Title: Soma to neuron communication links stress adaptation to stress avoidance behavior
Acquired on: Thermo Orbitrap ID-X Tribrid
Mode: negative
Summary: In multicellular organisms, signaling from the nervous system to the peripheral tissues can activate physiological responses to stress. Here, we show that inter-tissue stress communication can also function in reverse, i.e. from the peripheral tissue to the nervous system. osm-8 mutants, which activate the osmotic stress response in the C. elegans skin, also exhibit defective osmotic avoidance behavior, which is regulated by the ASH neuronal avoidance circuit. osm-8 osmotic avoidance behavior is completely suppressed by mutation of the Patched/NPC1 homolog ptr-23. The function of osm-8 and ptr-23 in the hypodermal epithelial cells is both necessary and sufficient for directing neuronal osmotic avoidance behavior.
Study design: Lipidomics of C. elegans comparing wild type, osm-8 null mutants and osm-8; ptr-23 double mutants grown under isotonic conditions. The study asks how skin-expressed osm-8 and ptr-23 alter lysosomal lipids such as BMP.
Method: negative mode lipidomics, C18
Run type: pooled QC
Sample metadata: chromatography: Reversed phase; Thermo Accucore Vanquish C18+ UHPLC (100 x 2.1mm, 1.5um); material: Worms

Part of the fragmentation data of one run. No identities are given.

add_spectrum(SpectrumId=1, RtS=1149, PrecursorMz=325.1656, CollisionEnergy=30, mass_to_charge=[59.914, 119.966, 275.333, 288.795], I=[95, 100, 96, 96])

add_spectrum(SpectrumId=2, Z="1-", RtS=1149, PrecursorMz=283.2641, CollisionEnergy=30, mass_to_charge=[83.050, 283.264], I=[1, 100])

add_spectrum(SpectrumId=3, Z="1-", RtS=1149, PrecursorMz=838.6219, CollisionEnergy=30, mass_to_charge=[100.933, 101.934, 158.975, 159.066, 159.977], I=[100, 2, 71, 2, 3])

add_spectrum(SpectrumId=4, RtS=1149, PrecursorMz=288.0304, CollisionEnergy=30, mass_to_charge=[59.014, 185.962, 203.973, 227.973, 228.980], I=[100, 6, 9, 14, 3])

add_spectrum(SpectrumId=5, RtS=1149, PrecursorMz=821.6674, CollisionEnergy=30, mass_to_charge=[106.922, 141.017, 142.020, 330.120, 554.357, 670.972], I=[8, 100, 9, 7, 8, 8])

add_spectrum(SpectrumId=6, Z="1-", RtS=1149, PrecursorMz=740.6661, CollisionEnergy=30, mass_to_charge=[158.976, 367.651, 637.500, 683.666], I=[38, 32, 32, 100])

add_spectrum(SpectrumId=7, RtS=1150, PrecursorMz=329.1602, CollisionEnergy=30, mass_to_charge=[59.014, 120.082, 143.072, 187.044, 245.966, 329.163], I=[100, 37, 43, 32, 30, 70])

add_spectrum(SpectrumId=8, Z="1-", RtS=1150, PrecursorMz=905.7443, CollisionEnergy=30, mass_to_charge=[202.029, 232.227, 255.235, 490.753], I=[55, 54, 100, 60])

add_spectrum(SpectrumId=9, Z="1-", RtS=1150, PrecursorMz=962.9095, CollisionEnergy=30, mass_to_charge=[149.957, 193.111, 283.264, 608.912, 675.334, 678.641, 679.643, 797.452], I=[9, 10, 11, 10, 10, 100, 13, 13])

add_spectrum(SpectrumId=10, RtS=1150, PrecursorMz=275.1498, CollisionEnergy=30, mass_to_charge=[59.014, 69.017, 143.072, 275.147], I=[100, 62, 68, 54])

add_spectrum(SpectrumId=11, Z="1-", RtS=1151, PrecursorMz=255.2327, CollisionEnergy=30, mass_to_charge=[173.044, 255.233], I=[1, 100])

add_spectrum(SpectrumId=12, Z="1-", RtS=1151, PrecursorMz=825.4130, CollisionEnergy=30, mass_to_charge=[87.009, 112.986, 145.051, 313.160, 714.274, 781.306], I=[39, 100, 81, 36, 34, 29])

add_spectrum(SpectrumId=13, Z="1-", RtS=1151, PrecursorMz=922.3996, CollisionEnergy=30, mass_to_charge=[100.933, 141.364, 154.785, 158.976, 395.656], I=[100, 9, 9, 58, 11])

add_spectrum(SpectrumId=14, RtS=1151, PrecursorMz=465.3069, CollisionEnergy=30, mass_to_charge=[59.014, 72.954, 405.287, 405.479], I=[100, 7, 43, 9])

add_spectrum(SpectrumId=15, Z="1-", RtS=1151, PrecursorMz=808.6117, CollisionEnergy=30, mass_to_charge=[86.623, 94.452, 100.934, 122.333, 158.976, 317.128], I=[7, 8, 100, 7, 66, 8])

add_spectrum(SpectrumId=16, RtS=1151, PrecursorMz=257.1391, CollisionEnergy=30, mass_to_charge=[165.020, 257.141], I=[39, 100])

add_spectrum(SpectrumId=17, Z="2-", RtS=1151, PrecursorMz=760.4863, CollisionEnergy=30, mass_to_charge=[152.996, 176.919, 277.217, 279.232, 280.235, 281.249, 289.024, 303.233, 304.238, 305.249, 306.253, 401.273, 417.241, 439.226, 441.240, 480.963, 998.067, 1215.760], I=[22, 6, 13, 59, 7, 10, 6, 100, 17, 71, 12, 6, 6, 14, 10, 6, 7, 6])

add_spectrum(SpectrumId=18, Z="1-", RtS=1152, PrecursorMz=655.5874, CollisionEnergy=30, mass_to_charge=[73.392, 97.425, 131.452, 133.498, 136.739, 246.444], I=[93, 96, 100, 98, 94, 88])

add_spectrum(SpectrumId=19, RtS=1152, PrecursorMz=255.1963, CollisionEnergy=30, mass_to_charge=[173.046, 255.198], I=[9, 100])

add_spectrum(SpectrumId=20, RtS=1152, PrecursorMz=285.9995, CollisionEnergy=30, mass_to_charge=[52.967, 59.014, 73.043, 190.087, 195.177, 272.969], I=[15, 100, 18, 18, 15, 16])

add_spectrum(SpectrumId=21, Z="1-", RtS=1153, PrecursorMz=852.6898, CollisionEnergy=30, mass_to_charge=[141.017, 173.045, 491.822, 643.107, 657.571, 710.668], I=[100, 18, 12, 13, 13, 34])

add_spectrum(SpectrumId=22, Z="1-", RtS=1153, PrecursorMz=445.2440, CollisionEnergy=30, mass_to_charge=[59.014, 61.148, 76.121, 77.534, 83.039, 147.683, 168.349, 188.088, 224.658, 230.610, 365.494], I=[100, 33, 28, 29, 27, 30, 31, 30, 31, 31, 30])

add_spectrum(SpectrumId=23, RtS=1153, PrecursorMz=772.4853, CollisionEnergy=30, mass_to_charge=[152.996, 247.859, 273.219, 303.232, 304.238, 305.248, 398.375, 441.414, 453.413, 710.663, 711.672, 712.672], I=[8, 6, 5, 50, 6, 35, 9, 6, 8, 8, 100, 72])

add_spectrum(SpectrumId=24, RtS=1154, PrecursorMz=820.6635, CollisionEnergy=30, mass_to_charge=[87.933, 141.017, 553.269, 706.300], I=[84, 100, 81, 80])

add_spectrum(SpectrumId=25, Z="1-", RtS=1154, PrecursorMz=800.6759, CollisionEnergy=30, mass_to_charge=[98.451, 121.030, 174.703, 678.635], I=[59, 67, 57, 100])

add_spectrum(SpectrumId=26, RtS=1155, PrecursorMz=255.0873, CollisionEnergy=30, mass_to_charge=[173.046], I=[100])

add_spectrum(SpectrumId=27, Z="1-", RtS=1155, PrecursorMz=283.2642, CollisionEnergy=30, mass_to_charge=[201.025, 283.264], I=[1, 100])

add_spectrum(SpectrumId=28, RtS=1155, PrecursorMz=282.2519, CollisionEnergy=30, mass_to_charge=[98.862, 168.959, 170.944, 201.025, 282.251], I=[6, 6, 7, 11, 100])

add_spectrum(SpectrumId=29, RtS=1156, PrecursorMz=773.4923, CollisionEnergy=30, mass_to_charge=[152.996, 303.233, 304.236, 305.248, 306.253, 411.414, 439.225, 441.240, 759.240], I=[21, 77, 15, 100, 16, 2, 5, 5, 2])

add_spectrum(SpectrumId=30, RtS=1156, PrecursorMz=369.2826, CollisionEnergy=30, mass_to_charge=[59.014, 101.680, 369.287], I=[94, 30, 100])

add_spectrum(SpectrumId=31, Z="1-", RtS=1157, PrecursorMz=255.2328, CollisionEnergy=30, mass_to_charge=[173.045, 255.233], I=[1, 100])

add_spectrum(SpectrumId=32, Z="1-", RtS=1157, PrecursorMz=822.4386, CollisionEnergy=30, mass_to_charge=[88.834, 100.934, 124.259, 259.704, 304.611, 396.265, 563.068], I=[90, 100, 82, 82, 80, 79, 76])

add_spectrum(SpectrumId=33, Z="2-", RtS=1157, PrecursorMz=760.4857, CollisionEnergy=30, mass_to_charge=[152.995, 156.671, 277.218, 279.233, 281.008, 281.250, 303.233, 304.234, 305.249, 306.251, 439.223, 441.238, 1021.525], I=[33, 6, 19, 35, 7, 15, 100, 12, 78, 12, 12, 11, 6])

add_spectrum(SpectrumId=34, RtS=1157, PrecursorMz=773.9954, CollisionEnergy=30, mass_to_charge=[152.996, 303.233, 304.236, 305.249, 305.293, 306.252, 439.226, 441.244], I=[25, 89, 19, 100, 3, 22, 8, 5])

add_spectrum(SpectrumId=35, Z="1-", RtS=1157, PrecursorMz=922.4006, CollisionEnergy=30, mass_to_charge=[100.934, 191.117, 364.084, 644.809, 730.780, 835.740], I=[100, 81, 96, 84, 82, 97])

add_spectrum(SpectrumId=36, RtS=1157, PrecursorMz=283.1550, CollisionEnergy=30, mass_to_charge=[283.264], I=[100])

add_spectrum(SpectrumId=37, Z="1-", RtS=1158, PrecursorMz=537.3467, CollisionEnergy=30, mass_to_charge=[59.014, 89.033, 162.835, 223.974, 477.327], I=[100, 37, 48, 33, 73])

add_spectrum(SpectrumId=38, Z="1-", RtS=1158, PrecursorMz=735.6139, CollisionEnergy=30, mass_to_charge=[100.934, 175.173, 175.842, 323.020, 478.761, 594.568], I=[100, 76, 68, 78, 82, 78])

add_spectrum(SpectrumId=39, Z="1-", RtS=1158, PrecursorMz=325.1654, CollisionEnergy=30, mass_to_charge=[83.875, 102.065, 322.027, 325.168], I=[55, 59, 56, 100])

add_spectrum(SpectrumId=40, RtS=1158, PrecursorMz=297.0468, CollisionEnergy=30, mass_to_charge=[121.030, 281.016, 297.048], I=[51, 36, 100])

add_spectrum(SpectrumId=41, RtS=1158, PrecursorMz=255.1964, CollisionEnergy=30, mass_to_charge=[147.945, 255.198], I=[7, 100])

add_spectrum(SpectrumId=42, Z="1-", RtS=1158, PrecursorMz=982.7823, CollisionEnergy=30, mass_to_charge=[175.864, 241.218, 253.219, 255.233, 267.233, 269.248, 281.248, 282.253, 283.265, 295.264, 700.537, 982.784], I=[3, 4, 3, 9, 23, 13, 100, 7, 24, 16, 3, 73])

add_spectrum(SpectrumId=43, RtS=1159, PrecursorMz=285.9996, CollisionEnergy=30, mass_to_charge=[59.014, 149.045, 183.968], I=[100, 13, 14])

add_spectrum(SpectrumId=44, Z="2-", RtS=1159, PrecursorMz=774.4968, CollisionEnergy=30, mass_to_charge=[152.995, 303.233, 303.274, 304.238, 305.248, 306.251, 307.255, 439.224, 441.242, 442.245, 713.672, 791.838], I=[22, 75, 5, 31, 100, 34, 4, 14, 11, 5, 3, 3])

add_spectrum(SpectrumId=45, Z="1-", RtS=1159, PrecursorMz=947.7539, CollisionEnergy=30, mass_to_charge=[230.157, 347.068, 475.566, 486.051], I=[94, 98, 90, 100])

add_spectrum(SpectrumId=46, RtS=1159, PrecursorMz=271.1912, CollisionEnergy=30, mass_to_charge=[66.034, 87.009, 97.066, 113.073, 195.193, 211.921, 229.930, 271.195], I=[52, 74, 55, 47, 50, 52, 47, 100])

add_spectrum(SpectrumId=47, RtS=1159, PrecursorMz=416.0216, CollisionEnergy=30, mass_to_charge=[59.014, 77.526, 87.008], I=[100, 16, 18])

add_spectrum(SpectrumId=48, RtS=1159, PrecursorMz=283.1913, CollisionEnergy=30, mass_to_charge=[283.198, 283.264], I=[1, 100])

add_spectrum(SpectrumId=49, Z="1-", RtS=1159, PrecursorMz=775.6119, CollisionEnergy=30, mass_to_charge=[215.037, 303.234, 304.238, 305.247, 306.253, 312.881, 391.228, 451.454, 715.599, 716.589], I=[19, 56, 34, 53, 57, 17, 18, 38, 100, 27])

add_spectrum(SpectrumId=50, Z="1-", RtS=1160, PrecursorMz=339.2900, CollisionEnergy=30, mass_to_charge=[59.014, 100.934, 143.907, 339.288], I=[17, 16, 14, 100])

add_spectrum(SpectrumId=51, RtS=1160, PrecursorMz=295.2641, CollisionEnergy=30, mass_to_charge=[213.149, 295.265], I=[20, 100])

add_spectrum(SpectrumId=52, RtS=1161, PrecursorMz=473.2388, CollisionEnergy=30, mass_to_charge=[59.014, 87.008, 111.867], I=[100, 35, 26])

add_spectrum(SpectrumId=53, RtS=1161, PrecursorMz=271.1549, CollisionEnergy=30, mass_to_charge=[179.868], I=[100])

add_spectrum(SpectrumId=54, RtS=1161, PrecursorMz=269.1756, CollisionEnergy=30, mass_to_charge=[85.576, 269.177], I=[38, 100])

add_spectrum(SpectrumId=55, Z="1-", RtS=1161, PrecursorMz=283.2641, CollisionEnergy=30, mass_to_charge=[283.197, 283.264, 283.330, 283.346], I=[1, 100, 1, 1])

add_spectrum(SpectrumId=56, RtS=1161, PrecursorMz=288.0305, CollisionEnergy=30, mass_to_charge=[59.014, 185.963, 203.973, 227.973, 228.981], I=[100, 6, 11, 16, 5])

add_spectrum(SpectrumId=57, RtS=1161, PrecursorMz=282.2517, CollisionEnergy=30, mass_to_charge=[58.141, 58.514, 65.805, 72.644, 73.243, 99.733, 178.660, 194.807, 201.026, 276.467, 282.252], I=[7, 6, 5, 6, 5, 6, 6, 6, 14, 6, 100])

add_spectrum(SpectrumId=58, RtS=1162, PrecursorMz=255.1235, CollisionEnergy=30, mass_to_charge=[173.044], I=[100])

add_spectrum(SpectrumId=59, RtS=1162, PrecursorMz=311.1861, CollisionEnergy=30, mass_to_charge=[223.207], I=[100])

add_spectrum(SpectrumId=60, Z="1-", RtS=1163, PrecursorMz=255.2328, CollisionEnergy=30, mass_to_charge=[173.045, 255.233], I=[1, 100])
